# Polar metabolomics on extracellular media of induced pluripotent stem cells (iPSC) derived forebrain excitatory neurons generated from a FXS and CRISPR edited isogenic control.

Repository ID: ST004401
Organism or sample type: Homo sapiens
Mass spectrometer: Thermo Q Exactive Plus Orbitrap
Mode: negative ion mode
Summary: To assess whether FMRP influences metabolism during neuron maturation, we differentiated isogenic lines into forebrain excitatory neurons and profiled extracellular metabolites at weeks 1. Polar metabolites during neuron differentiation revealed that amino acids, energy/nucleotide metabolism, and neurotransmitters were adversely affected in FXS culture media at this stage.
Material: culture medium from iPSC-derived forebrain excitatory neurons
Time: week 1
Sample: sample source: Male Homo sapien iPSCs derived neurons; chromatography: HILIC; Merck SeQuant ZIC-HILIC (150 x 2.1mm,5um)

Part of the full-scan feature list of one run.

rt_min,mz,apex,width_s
6.71,116.085,8.1e4,11
6.71,189.041,6.9e4,16
6.71,172.070,6.9e4,10
6.71,207.088,6.7e4,33
6.71,246.990,6.2e4,17
6.71,219.088,6.1e4,9
6.71,165.041,5.5e4,6
6.71,135.038,5.3e4,13
6.71,149.054,5.2e4,11
6.71,188.082,5.1e4,6
6.71,170.072,5.0e4,7
6.71,238.085,4.4e4,7
6.71,95.060,4.1e4,6
6.74,341.108,1.5e5,18
6.74,276.109,9.5e4,14
6.74,144.019,6.4e4,56
6.74,201.089,6.1e4,11
6.74,108.044,5.8e4,18
6.74,189.089,4.7e4,6
6.74,190.081,3.8e4,7
6.74,235.134,3.6e4,19
6.74,228.100,3.2e4,7
6.76,96.976,1.2e5,97
6.76,154.048,6.0e4,13
6.76,328.102,5.6e4,16
6.76,245.992,4.9e4,13
6.76,170.082,4.8e4,7
6.76,199.033,4.6e4,6
6.76,130.929,4.5e4,9
6.76,168.049,4.2e4,7
6.76,71.012,3.6e4,6
6.78,140.985,9.8e4,21
6.78,344.043,7.8e4,10
6.78,170.118,7.8e4,14
6.78,260.013,6.5e4,9
6.78,362.086,5.5e4,15
6.78,163.112,4.9e4,13
6.78,291.094,4.7e4,7
6.78,123.901,4.3e4,6
6.78,134.972,3.7e4,6
6.78,325.144,3.6e4,11
6.81,116.059,3.0e5,6
6.81,115.052,1.8e5,6
6.81,251.101,1.4e5,9
6.81,225.099,6.8e4,9
6.81,244.120,5.3e4,24
6.81,157.086,5.2e4,9
6.81,166.017,4.6e4,10
6.81,102.018,4.4e4,9
6.81,402.085,3.5e4,14
6.81,297.244,3.2e4,24
6.83,152.001,2.8e5,37
6.83,146.965,2.8e5,27
6.83,168.033,2.7e5,16
6.83,139.006,9.3e4,31
6.83,221.154,9.3e4,39
6.83,219.098,7.6e4,16
6.83,251.071,7.0e4,13
6.83,188.023,6.3e4,18
6.83,205.092,4.7e4,10
6.83,285.040,4.4e4,13
6.83,325.070,4.2e4,9
6.84,269.099,5.8e4,13
6.84,248.079,3.2e4,14
6.86,114.049,2.3e5,13
6.86,114.062,2.0e5,11
6.86,95.979,1.8e5,85
6.86,114.041,1.3e5,9
6.86,203.013,1.1e5,20
6.86,215.093,9.5e4,49
6.86,317.112,8.7e4,11
6.86,154.086,8.4e4,53
6.86,184.097,5.8e4,20
6.86,128.009,5.8e4,13
6.86,116.078,5.7e4,6
6.86,116.111,5.6e4,9
6.86,234.100,4.5e4,4
6.86,339.094,4.2e4,19
6.88,119.072,1.7e5,14
6.88,238.128,1.2e5,43
6.88,172.046,9.6e4,23
6.88,266.048,5.7e4,11
6.88,404.105,5.5e4,23
6.88,170.081,5.5e4,26
6.88,147.044,5.1e4,14
6.88,508.164,4.7e4,10
6.88,187.116,4.7e4,6
6.88,151.039,4.2e4,13
6.88,427.087,3.8e4,19
6.88,357.092,3.4e4,21
6.88,255.110,3.3e4,14
6.90,267.066,2.3e5,21
6.90,339.200,1.1e5,6
6.90,165.091,9.8e4,41
6.90,223.039,9.2e4,11
6.90,94.037,5.3e4,19
6.90,167.107,5.2e4,27
6.90,451.106,3.5e4,10
6.93,389.143,1.1e5,9
6.93,138.022,8.9e4,10
6.93,158.072,8.4e4,6
6.93,103.998,7.4e4,49
6.93,220.101,6.6e4,18
6.93,169.051,6.3e4,20
6.93,238.025,6.0e4,6
6.93,156.066,6.0e4,17
6.93,150.055,5.8e4,17
6.93,77.968,5.2e4,34
6.93,308.126,5.1e4,19
6.93,78.966,4.8e4,17
6.93,253.050,3.9e4,20
6.93,240.143,3.9e4,7
6.93,151.061,3.9e4,7
6.93,294.135,3.7e4,16
6.93,369.110,3.4e4,23
6.93,587.184,3.2e4,11
6.93,391.155,2.4e5,14
6.93,440.148,3.5e4,16
6.95,354.032,2.1e5,14
6.95,114.044,2.0e5,9
6.95,405.105,1.9e5,14
6.95,94.003,6.7e4,7
6.95,134.060,6.6e4,23
6.95,211.097,5.8e4,39
6.95,594.212,5.1e4,11
6.95,137.046,5.0e4,24
6.95,236.105,4.9e4,26
6.95,522.183,4.8e4,13
6.95,399.098,4.7e4,11
6.95,162.055,4.3e4,6
6.95,201.089,4.2e4,13
6.95,218.068,4.2e4,19
6.95,498.175,3.4e4,13
6.95,333.077,3.3e4,18
6.97,239.140,2.2e5,44
6.97,163.039,1.8e5,17
6.97,420.159,1.1e5,10
6.97,165.019,9.0e4,67
6.97,586.180,8.1e4,11
6.97,114.046,7.7e4,7
6.97,135.050,6.2e4,11
6.97,215.056,5.6e4,23
6.97,181.063,5.6e4,9
6.97,133.991,5.4e4,26
6.97,236.024,4.7e4,16
6.97,199.091,3.8e4,7
7.00,172.108,1.5e5,14
7.00,185.111,1.1e5,99
7.00,119.049,8.3e4,16
7.00,180.033,7.9e4,21
7.00,166.017,7.6e4,7
7.00,558.216,6.8e4,13
7.00,79.956,5.1e4,11
7.00,279.095,4.6e4,9
7.00,115.003,4.1e4,17
7.00,124.006,3.7e4,10
7.00,274.058,3.4e4,9
7.02,154.098,2.4e5,16
7.02,217.096,1.7e5,16
7.02,441.137,6.2e4,14
7.02,433.206,4.1e4,11
7.02,176.057,4.0e4,10
7.02,205.092,3.5e4,10
7.03,622.213,5.6e4,14
7.05,106.980,2.5e5,24
7.05,117.019,1.1e5,6
7.05,180.077,6.2e4,11
7.05,170.046,5.4e4,14
7.05,390.065,5.0e4,16
7.05,427.187,5.0e4,14
7.05,117.045,4.0e4,13
7.05,132.039,3.5e4,13
7.05,168.077,3.3e4,9
7.05,476.180,3.4e4,15
7.07,216.090,1.8e5,13
7.09,308.013,5.0e4,11
7.09,122.071,4.3e4,17
7.09,107.049,4.2e4,12
7.09,117.068,3.7e4,6
7.09,100.003,3.4e4,27
7.12,238.081,2.2e5,15
7.12,242.041,1.1e5,25
7.12,194.905,5.3e4,32
7.12,142.040,5.2e4,9
7.12,182.047,5.2e4,13
7.12,172.051,4.6e4,12
7.12,260.063,4.5e4,13
7.12,115.029,3.9e4,9
7.12,121.059,3.2e4,7
7.14,114.019,7.4e4,9
7.14,187.098,3.2e4,19
7.17,118.050,1.1e5,44
7.17,175.072,4.5e4,10
7.17,78.966,4.1e4,14
7.17,120.065,3.7e4,13
7.19,114.051,8.0e4,12
7.19,98.035,5.5e4,25
7.19,215.068,5.1e4,23
7.19,251.101,4.8e4,9
7.19,118.004,4.3e4,12
7.19,172.070,4.0e4,13
7.19,93.045,3.5e4,9
7.19,116.067,3.5e4,9
7.19,131.083,3.2e4,10
7.21,342.120,8.7e4,13
7.21,220.007,5.5e4,10
7.21,144.019,4.0e4,12
7.21,158.054,3.4e4,10
7.24,172.097,2.3e5,22
7.24,171.077,3.7e4,19
7.24,238.870,3.5e4,23
7.26,87.044,3.0e5,91
7.26,121.028,2.6e5,16
7.26,90.970,2.5e5,33
7.26,162.959,1.3e5,16
7.26,100.984,7.6e4,32
7.26,117.018,6.2e4,17
7.26,291.016,6.0e4,19
7.26,71.013,4.6e4,25
7.26,168.049,4.0e4,25
7.29,151.039,6.3e4,37
7.29,222.098,5.2e4,9
7.29,94.037,4.6e4,30
7.29,240.871,4.1e4,26
7.29,158.060,4.1e4,12
7.29,241.094,3.3e4,13
7.31,228.932,6.3e4,13
7.31,206.046,4.8e4,19
7.31,123.901,4.3e4,23
7.31,237.871,3.3e4,20
7.31,140.965,3.3e4,13
7.33,164.038,1.2e5,10
7.33,122.966,5.3e4,17
7.33,115.003,3.8e4,10
7.33,221.104,3.7e4,5
7.36,149.046,1.7e5,33
7.36,74.992,1.1e5,32
7.36,158.035,8.0e4,25
7.36,147.030,7.4e4,23
7.36,211.073,7.3e4,16
7.36,115.014,6.8e4,6
7.36,156.942,6.5e4,17
7.36,176.046,6.1e4,26
7.36,180.957,6.0e4,14
7.36,135.019,5.6e4,16
7.36,219.088,4.9e4,13
7.36,158.054,4.7e4,19
7.36,153.030,4.7e4,9
7.36,94.040,4.4e4,29
7.36,190.062,4.3e4,13
7.36,149.054,4.2e4,14
7.36,166.012,3.8e4,9
7.36,141.066,3.6e4,19
7.36,160.070,3.5e4,7
7.36,168.041,3.5e4,7
7.36,126.019,3.4e4,23
7.36,222.915,3.9e4,14
7.38,94.003,8.8e4,16
7.38,155.035,8.0e4,16
7.38,76.003,7.5e4,6
7.38,118.004,6.5e4,7
7.38,176.082,5.9e4,17
7.38,151.062,5.1e4,14
7.38,170.046,4.9e4,12
7.38,115.029,4.8e4,14
7.38,218.068,4.4e4,9
7.38,117.045,4.4e4,10
7.38,187.073,4.1e4,12
7.38,119.035,4.1e4,12
7.38,149.035,4.0e4,13
7.38,172.014,4.0e4,6
7.38,79.956,3.6e4,17
7.38,108.032,3.5e4,12
7.38,95.060,3.2e4,14
7.41,182.047,5.2e4,13
7.43,260.980,5.7e4,12
7.43,119.946,4.8e4,16
7.43,142.916,3.3e4,10
7.43,257.819,5.3e4,4
7.43,255.822,5.1e4,4
7.45,258.982,5.7e4,13
7.48,159.030,7.4e4,16
7.48,137.046,5.2e4,14
7.48,176.057,4.8e4,17
7.48,180.077,4.7e4,16
7.48,212.057,4.4e4,7
7.48,207.088,4.3e4,6
7.48,104.024,4.1e4,7
7.48,124.039,3.7e4,25
7.48,147.055,3.6e4,13
7.48,116.075,3.3e4,9
7.48,205.092,3.2e4,12
7.50,195.810,3.0e5,29
7.50,199.804,1.8e5,29
7.50,169.833,9.3e4,9
7.50,209.787,9.3e4,10
7.50,294.179,6.3e4,14
7.50,207.789,6.2e4,10
7.50,254.882,5.2e4,10
7.50,201.802,4.2e4,7
7.53,168.835,1.6e5,30
7.53,212.883,1.2e5,20
7.53,128.900,5.7e4,17
7.53,252.884,5.3e4,9
7.53,211.784,4.7e4,9
7.53,206.792,4.6e4,7
7.53,258.837,4.6e4,9
7.55,328.169,2.3e5,13
7.55,157.086,4.1e4,6
7.55,251.107,1.2e5,13
7.57,155.910,2.5e5,17
7.57,177.859,8.0e4,19
7.57,211.931,8.0e4,16
7.57,417.180,6.4e4,25
7.57,275.936,5.2e4,14
7.57,239.004,4.7e4,7
7.57,116.066,3.6e4,7
7.58,329.923,8.4e4,13
7.60,258.921,3.1e5,14
7.60,132.867,2.9e5,19
7.60,138.874,2.2e5,14
7.60,295.097,2.2e5,13
7.60,136.876,2.1e5,14
7.60,209.934,2.0e5,17
7.60,276.932,2.0e5,14
7.60,154.868,1.7e5,22
7.60,188.092,1.4e5,13
7.60,110.925,1.3e5,16
7.60,122.071,1.2e5,19
7.60,136.862,9.6e4,25
7.60,200.806,9.5e4,17
7.60,112.922,9.4e4,16
7.60,169.834,9.2e4,17
7.60,314.086,8.2e4,10
7.60,260.998,7.4e4,9
7.60,262.996,7.4e4,10
7.60,198.809,6.6e4,17
7.60,170.829,6.3e4,14
7.60,289.070,6.1e4,9
7.60,290.906,4.5e4,13
7.60,329.153,4.5e4,10
7.60,74.961,4.3e4,14
7.60,179.860,4.1e4,16
7.60,261.982,4.1e4,9
7.60,337.898,3.8e4,13
7.60,173.957,3.3e4,7
7.60,257.925,8.5e4,13
7.62,198.954,2.9e5,14
7.62,230.103,2.6e5,10
7.62,157.907,1.9e5,17
7.62,228.089,1.4e5,3
7.62,175.024,1.2e5,10
7.62,180.859,1.0e5,17
7.62,203.056,1.0e5,25
7.62,311.912,9.3e4,14
7.62,379.083,8.8e4,20
7.62,232.084,8.1e4,4
7.62,140.872,7.7e4,13
7.62,229.084,7.6e4,6
7.62,159.030,7.4e4,7
7.62,201.088,7.3e4,16
7.62,172.051,7.1e4,25
7.62,269.116,7.0e4,4
7.62,185.046,6.4e4,26
7.62,176.057,6.3e4,7
7.62,159.905,6.2e4,10
7.62,157.036,5.3e4,12
7.62,220.084,5.2e4,6
7.62,227.105,4.9e4,12
7.62,286.048,4.7e4,7
7.62,254.939,4.5e4,9
7.62,253.121,4.3e4,4
7.62,227.069,4.2e4,4
7.62,308.127,3.6e4,3
7.62,235.074,3.5e4,4
7.62,238.085,3.3e4,12
7.62,309.981,3.3e4,12
7.63,336.899,1.1e5,13
7.63,259.985,3.7e4,7
7.65,134.883,2.9e5,10
7.65,233.924,1.5e5,13
7.65,274.094,1.1e5,10
7.65,406.903,1.0e5,12
7.65,252.942,8.7e4,10
7.65,144.865,8.3e4,16
7.65,178.858,7.8e4,17
7.65,238.072,7.6e4,17
7.65,266.804,7.2e4,13
7.65,192.051,6.6e4,14
7.65,259.921,6.0e4,13
7.65,350.050,5.8e4,7
7.65,248.114,5.3e4,10
7.65,176.858,4.8e4,16
7.65,267.035,4.4e4,10
7.65,306.120,4.2e4,12
7.65,182.861,3.9e4,14
7.65,378.090,3.8e4,16
7.65,295.050,3.3e4,14
7.65,346.891,1.4e5,12
7.67,246.057,2.9e5,16
